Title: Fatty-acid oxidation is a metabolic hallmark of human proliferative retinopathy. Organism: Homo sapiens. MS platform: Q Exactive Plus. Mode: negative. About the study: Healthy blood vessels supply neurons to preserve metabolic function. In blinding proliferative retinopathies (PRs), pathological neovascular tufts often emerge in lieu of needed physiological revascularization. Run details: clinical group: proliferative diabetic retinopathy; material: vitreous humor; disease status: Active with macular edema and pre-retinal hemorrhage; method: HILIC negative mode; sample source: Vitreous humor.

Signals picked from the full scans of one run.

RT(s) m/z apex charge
133 83.014 2.6e5 -
133 176.072 1.3e5 -
133 85.029 1.3e6 -
134 212.065 7.1e5 -
134 148.991 3.4e5 -
134 130.944 3.2e5 -
134 175.051 1.5e5 -
134 123.012 7.5e5 -
134 119.017 5.1e5 -
135 212.092 1.5e5 -
135 175.051 1.2e5 -
135 175.035 1.3e5 -
135 141.001 1.3e5 -
135 76.970 1.2e6 -
135 212.086 6.7e5 -
135 181.072 1.4e5 -
136 119.017 5.5e5 -
136 155.002 5.3e5 -
136 127.001 4.1e5 -
136 90.986 7.4e5 -
136 123.012 7.6e5 -
136 130.087 3.3e5 -
137 153.017 1.8e5 -
137 202.986 1.6e5 -
137 136.991 1.5e5 -
138 130.087 7.7e5 -
138 153.017 1.4e5 -
138 286.105 1.4e5 -
138 123.012 8.1e5 -
139 90.986 8.9e5 -
139 212.059 1.7e5 -
139 171.139 1.3e5 -
140 155.947 2.8e5 -
140 143.035 9.6e5 -
140 168.963 1.4e6 -
140 177.040 1.0e6 -
140 142.020 6.8e5 -
140 105.989 1.7e5 -
140 110.993 1.6e5 -
141 254.961 2.4e5 -
